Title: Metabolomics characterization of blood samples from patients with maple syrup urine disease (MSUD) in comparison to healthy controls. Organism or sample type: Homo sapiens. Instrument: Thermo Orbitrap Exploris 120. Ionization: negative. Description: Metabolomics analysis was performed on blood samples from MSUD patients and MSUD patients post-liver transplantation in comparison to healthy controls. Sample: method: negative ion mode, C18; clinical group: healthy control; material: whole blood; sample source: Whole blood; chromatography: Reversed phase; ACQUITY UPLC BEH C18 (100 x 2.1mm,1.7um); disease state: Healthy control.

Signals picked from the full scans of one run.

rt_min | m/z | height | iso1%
2.53 | 415.307 | 4.4e5 | -
2.53 | 567.463 | 3.9e5 | -
2.53 | 656.474 | 3.7e5 | -
2.53 | 411.348 | 3.3e5 | -
2.53 | 432.193 | 3.0e5 | -
2.53 | 701.594 | 2.6e5 | -
2.53 | 357.280 | 2.4e5 | -
2.53 | 316.254 | 2.4e5 | -
2.53 | 576.472 | 1.6e5 | -
2.53 | 168.989 | 1.4e5 | -
2.53 | 522.425 | 8.0e4 | -
2.53 | 777.592 | 7.7e4 | -
2.53 | 814.561 | 5.1e5 | -
2.53 | 533.455 | 4.6e5 | 41
2.53 | 587.508 | 4.4e5 | 57
2.53 | 315.254 | 3.7e5 | -
2.53 | 431.195 | 3.6e5 | -
2.53 | 340.210 | 2.7e5 | -
2.53 | 473.283 | 1.9e5 | -
2.53 | 784.513 | 1.7e5 | -
2.53 | 419.239 | 1.3e5 | -
2.54 | 353.210 | 7.0e5 | -
2.54 | 323.221 | 6.2e5 | -
2.54 | 601.523 | 4.4e5 | 43
2.54 | 118.016 | 1.5e5 | -
2.54 | 695.466 | 4.1e5 | -
2.54 | 739.511 | 3.8e5 | -
2.54 | 595.484 | 3.7e5 | -
2.54 | 403.264 | 3.2e5 | -
2.54 | 135.042 | 2.5e5 | -
2.54 | 265.148 | 1.6e5 | -
2.54 | 313.165 | 1.3e5 | -
2.55 | 156.991 | 5.0e5 | -
2.55 | 259.999 | 2.9e5 | -
2.55 | 761.572 | 2.4e5 | -
2.55 | 121.016 | 2.2e5 | -
2.55 | 486.380 | 2.1e5 | -
2.55 | 488.360 | 1.9e5 | -
2.55 | 712.492 | 1.7e5 | -
2.55 | 66.942 | 1.6e5 | -
2.55 | 65.942 | 1.3e5 | -
2.55 | 349.236 | 7.8e5 | -
2.55 | 585.486 | 7.6e5 | -
2.55 | 559.471 | 7.5e5 | 46
2.55 | 613.523 | 6.3e5 | 39
2.55 | 501.395 | 5.0e5 | 43
2.55 | 341.270 | 4.1e5 | -
2.55 | 70.312 | 3.8e5 | -
2.55 | 342.270 | 3.1e5 | -
2.55 | 653.430 | 2.1e5 | -
2.55 | 134.035 | 1.9e5 | -
2.55 | 654.429 | 1.9e5 | -
2.55 | 571.437 | 1.8e5 | -
2.55 | 615.460 | 1.8e5 | -
2.55 | 848.543 | 1.6e5 | -
2.55 | 116.921 | 1.2e5 | -
2.55 | 523.437 | 1.0e5 | -
2.55 | 738.508 | 5.4e5 | -
2.55 | 366.226 | 3.6e5 | -
2.55 | 93.021 | 3.6e5 | -
2.55 | 70.563 | 3.2e5 | -
2.55 | 596.334 | 3.2e5 | -
2.55 | 258.243 | 2.2e5 | -
2.55 | 128.035 | 2.1e5 | -
2.55 | 437.364 | 2.1e5 | -
2.55 | 354.213 | 1.6e5 | -
2.55 | 269.212 | 1.4e5 | -
2.56 | 120.032 | 6.5e5 | -
2.56 | 627.539 | 5.8e5 | 34
2.56 | 457.211 | 3.4e5 | -
2.56 | 389.291 | 3.2e5 | -
2.56 | 458.208 | 2.2e5 | -
2.56 | 679.445 | 2.1e5 | -
2.56 | 700.529 | 1.1e5 | -
2.56 | 491.374 | 5.1e5 | 44
2.56 | 174.951 | 5.0e5 | -
2.56 | 746.513 | 4.5e5 | -
2.56 | 850.560 | 4.4e5 | -
2.56 | 574.456 | 3.7e5 | -
2.56 | 284.259 | 3.5e5 | -
2.56 | 589.520 | 3.5e5 | -
2.56 | 475.379 | 3.5e5 | -
2.56 | 866.584 | 2.8e5 | -
2.56 | 741.583 | 2.3e5 | -
2.56 | 350.240 | 2.1e5 | -
2.56 | 611.526 | 1.9e5 | -
2.56 | 566.513 | 1.3e5 | -
2.57 | 136.892 | 2.7e5 | -
2.57 | 133.992 | 2.1e5 | -
2.57 | 137.036 | 1.8e5 | -
2.57 | 375.274 | 1.8e5 | -
2.57 | 121.030 | 1.6e5 | -
2.57 | 804.612 | 4.8e5 | 30
2.57 | 112.986 | 2.9e5 | -
2.57 | 297.244 | 1.9e5 | -
2.57 | 378.276 | 1.5e5 | -
2.57 | 71.014 | 8.6e4 | -
2.58 | 573.453 | 7.8e5 | -
2.58 | 401.289 | 2.3e5 | -
2.58 | 728.612 | 1.3e5 | -
